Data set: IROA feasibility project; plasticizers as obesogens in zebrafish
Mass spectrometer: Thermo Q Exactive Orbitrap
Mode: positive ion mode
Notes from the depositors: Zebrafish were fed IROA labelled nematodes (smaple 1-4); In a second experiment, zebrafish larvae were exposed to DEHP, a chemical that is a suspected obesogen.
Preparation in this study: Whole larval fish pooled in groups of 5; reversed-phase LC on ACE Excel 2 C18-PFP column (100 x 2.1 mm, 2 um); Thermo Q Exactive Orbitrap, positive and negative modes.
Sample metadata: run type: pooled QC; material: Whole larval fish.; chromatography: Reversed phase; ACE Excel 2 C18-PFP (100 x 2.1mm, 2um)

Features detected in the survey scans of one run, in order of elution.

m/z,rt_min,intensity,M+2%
147.560,8.24,1.6e5,-
156.102,8.24,1.4e5,-
211.143,8.24,8.3e5,1
222.148,8.24,4.5e5,-
269.136,8.24,2.0e5,-
170.118,8.25,5.8e5,-
188.128,8.25,4.2e5,-
225.069,8.25,1.7e5,-
210.110,8.25,1.7e5,-
167.070,8.27,1.2e6,-
153.044,8.27,5.2e5,-
121.065,8.27,2.4e5,-
175.073,8.28,8.3e5,-
291.144,8.28,1.5e5,-
230.138,8.28,5.7e5,-
237.052,8.29,7.4e5,7
263.138,8.29,4.9e5,-
148.544,8.29,3.1e5,-
160.052,8.29,5.1e5,-
419.168,8.29,2.0e5,-
135.080,8.29,1.7e5,-
181.086,8.29,2.1e5,-
220.133,8.29,1.6e5,-
151.549,8.31,4.5e5,-
187.097,8.31,1.2e6,-
205.106,8.31,7.6e5,-
227.089,8.31,5.2e5,-
163.057,8.31,4.7e5,-
101.023,8.31,2.9e5,-
105.091,8.31,2.7e5,17
142.544,8.31,2.0e5,-
135.117,8.31,1.8e5,-
202.144,8.31,1.7e5,-
119.034,8.31,1.7e5,-
222.133,8.31,1.7e5,-
227.127,8.31,1.5e5,-
190.143,8.31,1.4e6,-
147.062,8.31,7.7e5,-
119.086,8.31,4.0e5,-
135.554,8.31,3.7e5,-
218.175,8.31,2.9e5,-
153.127,8.31,2.7e5,-
211.130,8.31,2.1e5,-
109.101,8.31,1.8e5,-
89.507,8.32,2.0e5,-
359.526,8.34,3.1e5,-
204.122,8.35,1.4e5,-
271.115,8.35,5.6e5,-
137.132,8.36,3.8e5,-
198.209,8.36,3.9e5,-
143.106,8.36,3.7e5,-
192.102,8.36,1.9e5,-
125.096,8.36,1.7e5,-
139.075,8.37,2.4e5,-
313.162,8.37,1.5e5,-
89.507,8.38,2.0e5,-
127.075,8.38,1.5e5,-
143.070,8.39,2.9e5,-
276.126,8.39,2.2e5,-
209.058,8.39,1.4e5,-
153.091,8.40,9.3e5,-
216.159,8.40,6.9e5,-
202.144,8.40,1.7e5,-
146.054,8.40,1.7e5,-
335.223,8.40,1.5e5,-
140.055,8.40,1.7e5,-
295.114,8.41,4.1e5,-
211.143,8.41,5.7e5,-
159.102,8.41,5.1e5,-
74.060,8.41,2.7e5,-
290.159,8.42,3.5e5,-
267.120,8.42,1.4e5,-
231.060,8.42,1.4e5,-
205.097,8.42,2.1e5,-
245.138,8.42,1.4e5,-
227.127,8.42,5.1e5,-
198.081,8.42,1.8e5,-
145.046,8.42,1.7e5,-
81.070,8.43,1.4e6,-
163.057,8.43,1.2e6,-
133.538,8.43,1.0e6,-
79.054,8.43,6.1e5,-
395.168,8.43,5.0e5,-
373.184,8.43,3.0e5,-
419.074,8.43,2.9e5,-
599.144,8.43,2.7e5,-
266.137,8.43,2.6e5,-
230.138,8.43,2.5e5,-
267.994,8.43,2.4e5,-
411.133,8.43,1.7e5,-
454.085,8.43,1.6e5,-
134.040,8.43,1.4e5,-
95.086,8.43,1.2e6,-
299.114,8.43,1.2e6,-
216.123,8.43,9.0e5,-
143.045,8.43,5.9e5,-
101.023,8.43,5.5e5,-
118.065,8.43,5.3e5,-
266.069,8.43,4.5e5,-
247.128,8.43,3.7e5,-
226.584,8.43,3.5e5,-
413.057,8.43,3.4e5,-
162.038,8.43,2.7e5,-
156.048,8.43,2.2e5,-
251.185,8.43,1.8e5,-
122.030,8.43,1.6e5,-
146.063,8.43,4.5e5,-
125.096,8.43,3.9e5,-
111.541,8.43,2.8e5,-
246.132,8.43,2.2e5,-
282.041,8.43,1.5e5,-
218.138,8.44,9.0e5,-
219.122,8.44,8.6e5,-
143.106,8.44,7.7e5,-
183.102,8.44,6.4e5,-
264.196,8.44,6.0e5,-
309.020,8.44,6.0e5,-
225.051,8.44,4.9e5,5
174.565,8.44,3.6e5,-
232.986,8.44,3.3e5,-
222.083,8.44,1.7e5,-
131.036,8.44,1.7e5,-
168.110,8.44,1.5e5,-
134.555,8.44,1.5e5,-
201.112,8.44,1.4e6,-
79.018,8.44,9.6e5,-
241.104,8.44,4.5e5,-
273.167,8.44,1.7e5,-
149.552,8.44,1.6e5,-
167.107,8.46,2.1e5,-
271.115,8.46,2.3e5,-
89.507,8.46,2.1e5,-
145.122,8.47,2.1e5,-
127.112,8.47,7.8e5,-
133.064,8.47,1.9e5,-
255.119,8.48,2.3e5,-
169.076,8.48,1.9e5,-
215.127,8.48,1.1e6,-
156.559,8.48,3.5e5,-
197.117,8.48,3.3e5,-
233.137,8.48,3.3e5,-
179.106,8.48,1.6e5,-
184.133,8.48,6.2e5,-
224.126,8.48,3.3e5,-
279.170,8.48,2.4e5,-
357.235,8.48,1.4e5,-
354.193,8.49,1.2e6,-
132.475,8.51,4.0e5,-
530.788,8.51,2.8e5,-
129.007,8.51,8.0e5,-
213.018,8.51,3.5e5,-
116.018,8.51,3.0e5,-
150.023,8.51,2.5e5,-
138.515,8.51,1.9e5,-
200.017,8.51,1.8e5,-
132.029,8.52,1.1e6,11
88.039,8.52,9.1e5,-
160.024,8.52,8.4e5,-
197.008,8.52,4.2e5,-
127.526,8.52,2.8e5,-
74.024,8.52,2.7e5,-
188.549,8.52,2.0e5,-
313.071,8.52,2.0e5,-
175.013,8.52,1.4e5,-
97.101,8.52,5.0e5,-
129.554,8.52,2.9e5,-
107.085,8.52,2.7e5,-
147.018,8.52,1.6e5,-
141.062,8.53,1.0e6,-
161.117,8.53,2.4e5,-
141.564,8.53,1.7e5,-
159.102,8.53,1.7e5,-
152.570,8.53,1.4e5,-
181.084,8.53,3.6e5,-
95.086,8.53,2.4e5,-
278.159,8.53,1.7e5,-
158.557,8.54,1.1e6,-
170.065,8.54,7.3e5,-
236.149,8.54,5.4e5,-
115.075,8.54,2.3e5,-
264.180,8.54,2.1e5,-
149.551,8.54,9.2e5,-
283.115,8.54,4.8e5,-
306.190,8.54,1.6e5,-
329.156,8.54,1.4e5,-
152.070,8.56,1.8e5,-
111.080,8.57,1.1e6,-
129.091,8.57,1.1e6,-
139.076,8.57,9.0e5,8
148.554,8.57,7.8e5,-
127.539,8.57,5.3e5,-
145.549,8.57,4.8e5,-
137.045,8.57,3.1e5,-
387.133,8.57,2.6e5,-
214.583,8.57,2.5e5,-
140.063,8.57,1.7e5,-
219.060,8.57,1.7e5,-
140.068,8.58,1.3e6,-
197.078,8.58,8.2e5,-
83.086,8.58,7.6e5,-
